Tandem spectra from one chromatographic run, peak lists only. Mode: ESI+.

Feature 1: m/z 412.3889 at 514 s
strong (>30%): 376.3182
weak (<5%): 133.0651

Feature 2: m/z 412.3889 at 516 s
strong (>30%): 376.3127
medium (5-30%): 301.1636 394.3907 395.3207
weak (<5%): 227.1811 352.2973 354.4380 377.1649 393.4586

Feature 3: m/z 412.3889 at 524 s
strong (>30%): 353.7404 371.2293 394.3650
medium (5-30%): 198.1696 226.1320 227.1743 282.2818 295.2535 301.1266 325.3856 326.3530 344.3858 366.7743 370.1057 376.3259 393.3748 395.1296
weak (<5%): 133.1516 191.1679 242.8034 313.3032 351.2630

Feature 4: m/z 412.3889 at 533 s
strong (>30%): 354.3163 371.2285 394.4007
medium (5-30%): 133.0471 216.2575 262.1713 269.1239 301.2897 352.2828 353.3230 355.3343 357.2476 367.4249 389.0235 393.3652 395.1290
weak (<5%): 197.9880 215.1801 272.0436 279.0864 302.2495 314.2246

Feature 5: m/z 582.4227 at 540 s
strong (>30%): 283.2631 322.2096
medium (5-30%): 104.1067 184.0734 321.2053 323.2117 506.3574 524.3710 526.2608
weak (<5%): 109.0502 112.8501 158.9249 185.8551 298.0128 300.1388 345.6597 471.7786 547.6600 564.0679

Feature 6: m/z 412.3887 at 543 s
strong (>30%): 98.0696 101.8782 122.0792 123.9968 133.0649 165.8077 187.1157 299.3130 301.7542 327.2281 352.2798 352.8177
medium (5-30%): 118.0796

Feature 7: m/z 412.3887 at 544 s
strong (>30%): 301.1395 327.2624 394.3296 395.3272
medium (5-30%): 133.0872 170.9341 216.2104 244.2421 269.1668 278.0849 284.3468 298.2662 319.3895 354.4034 356.3845 367.3279 370.4188 371.3336 376.3471 380.3529 393.2024 396.3270

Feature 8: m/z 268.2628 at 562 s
strong (>30%): 86.0762 100.0747
weak (<5%): 114.1331

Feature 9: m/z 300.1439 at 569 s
strong (>30%): 272.3313 282.3541
medium (5-30%): 187.1485 225.2782 226.1714 240.0595 242.1659 243.1826 247.3044 254.2537 257.3002 263.9066 281.2593 283.2341
weak (<5%): 173.1469 183.1749 207.2508 214.9743 228.2299 232.0414 264.9205 271.2958

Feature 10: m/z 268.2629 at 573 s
strong (>30%): 100.1064 169.2183 250.2675 251.2773
medium (5-30%): 60.0236 114.0825 123.9645 141.1880 146.1506 147.1865 153.1264 158.1951 170.0107 183.1765 184.0565 187.0883 206.1029 208.1310 211.2062 227.1909 229.0411 253.1494

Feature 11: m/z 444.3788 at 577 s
strong (>30%): 185.1315 426.2757
medium (5-30%): 257.2213 262.2590 285.2742 288.3546 324.3343 325.3117 359.3720 384.8506 386.0312 408.3542 425.4714 427.2491 435.3460
weak (<5%): 215.1044 242.2378 256.1935 286.1325 331.3006 374.1752 399.8397

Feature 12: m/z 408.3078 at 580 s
strong (>30%): 248.1620 249.1652 266.1725 267.1757
medium (5-30%): 169.0255 250.1786 268.1780 270.2781 390.2990 408.3058
weak (<5%): 178.1191 206.1509

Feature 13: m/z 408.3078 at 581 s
strong (>30%): 221.1549 249.1937 250.1628 266.1499 362.3296
medium (5-30%): 220.1691 222.1585 248.1478 267.2284 294.2214 334.3507 390.3687 406.3416
weak (<5%): 389.3925 391.3745

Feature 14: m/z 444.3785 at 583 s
strong (>30%): 185.1656
medium (5-30%): 257.1859 262.1616 285.2588 287.1763 324.3817 325.6953 416.3612 425.4794 426.3285
weak (<5%): 289.3553 302.2543 316.3873 345.1768 368.3195 372.3705 381.3834 384.0079 415.4695 417.9408 430.1469

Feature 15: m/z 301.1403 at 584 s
strong (>30%): 301.1419
weak (<5%): 245.0789

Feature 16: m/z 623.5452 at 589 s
strong (>30%): 212.1044 230.1292 336.3122 565.3688
medium (5-30%): 194.1185
weak (<5%): 166.1691 319.3038 567.3745 605.4572

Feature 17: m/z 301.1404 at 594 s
strong (>30%): 301.1416
weak (<5%): 245.0785

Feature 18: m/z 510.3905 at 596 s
strong (>30%): 104.0877 352.3921 454.3273 492.3906 493.4715
medium (5-30%): 167.9633 184.0725 198.1668 267.2673 270.3162 335.3987 425.0888 433.3587 442.1258 449.2402 450.2970 451.3075 452.4583 466.4048 474.3968 475.4538 491.5226

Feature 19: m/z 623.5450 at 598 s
strong (>30%): 212.1644 605.4510
medium (5-30%): 194.1523 230.1745 279.1230 280.1253 319.2990 325.2094 336.3254 567.4075
weak (<5%): 118.1037 126.9650 149.1584 224.9162 227.9443 318.7364 383.0347 553.7421 563.5031 566.7867 580.4421

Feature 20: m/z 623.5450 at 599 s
strong (>30%): 212.1465 230.1600 336.3389 565.4592
medium (5-30%): 194.1201 564.3301 567.4594 605.4458
weak (<5%): 166.1252 319.2999 547.5979 563.2256 614.8894

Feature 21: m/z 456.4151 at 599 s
strong (>30%): 128.9523 197.1535 371.1618
medium (5-30%): 114.8689 131.0828 173.0949 249.7547 271.0171 293.2939 333.7004 337.7164 341.3861 441.4500

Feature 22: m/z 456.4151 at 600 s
strong (>30%): 371.1275 424.3983 438.3375 456.4164
medium (5-30%): 197.2299 213.1984 244.2721 270.2424 271.3054 288.3251 366.4425 371.8422 380.1545 396.1845 397.1528 398.1229 399.0231 421.1245 428.5052 439.3110 440.1521 447.2455

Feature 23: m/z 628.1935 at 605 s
strong (>30%): 133.0863 184.0739 347.0577 385.9676 449.2426 471.1824 510.2967 609.4751
medium (5-30%): 103.8466 160.7979 199.0309 387.3285 401.3349 401.3509 414.4358

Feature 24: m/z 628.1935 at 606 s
strong (>30%): 371.1506 415.2835 510.4071 543.3085 568.2390 569.6833 609.5433 610.5131 611.5393
medium (5-30%): 223.1157 355.1818 426.4135 445.2119 449.2826 530.7571 546.5547 566.7733 570.5195 591.7128 592.5827 593.2410 619.9536

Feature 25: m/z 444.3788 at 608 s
strong (>30%): 185.1034
medium (5-30%): 270.2235 271.2441 272.2365 324.2590 425.3004 426.3120 427.3259
weak (<5%): 157.1661 262.3015 325.3255 342.0030 359.0803 388.3581

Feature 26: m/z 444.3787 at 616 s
strong (>30%): 185.1535
weak (<5%): 157.1219

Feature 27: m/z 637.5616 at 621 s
strong (>30%): 226.1802
medium (5-30%): 133.0859 177.1120 208.1694 244.1907 319.2994 336.3258 341.2061 581.2439
weak (<5%): 102.0675 123.1165 164.9225 184.0728 198.1851 301.2879 339.1898 619.3978

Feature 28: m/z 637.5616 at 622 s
strong (>30%): 226.1765 244.1588 336.3422 579.3804
medium (5-30%): 208.1243
weak (<5%): 180.1800 244.7706 319.2994 577.9521 628.9805

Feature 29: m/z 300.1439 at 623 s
strong (>30%): 282.2659
medium (5-30%): 133.0943 239.7905 255.2223 264.2782 281.2560 283.2224
weak (<5%): 116.0510 117.0158 161.0667 188.0814 199.0684 203.2464 216.0055 242.2833 256.2145 257.9926

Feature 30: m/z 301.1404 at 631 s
strong (>30%): 240.2518 241.0608 245.1180 283.1914
medium (5-30%): 90.1035 119.0428 135.1133 149.1508 161.1957 165.0908 171.0400 189.1632 197.0349 203.2430 219.0528 227.1467 242.0724 255.2029 258.2932 259.1323 265.1528 273.2709

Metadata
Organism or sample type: Homo sapiens
Preparation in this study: Modified Folch chloroform/methanol extraction of 25 µL plasma; reversed-phase CSH C18 LC with positive ESI on an LTQ Orbitrap Velos; Agilent 6560 IM-QTOF also used.
Extract: modified Folch chloroform/methanol
Method: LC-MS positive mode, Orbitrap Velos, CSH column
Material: plasma
Data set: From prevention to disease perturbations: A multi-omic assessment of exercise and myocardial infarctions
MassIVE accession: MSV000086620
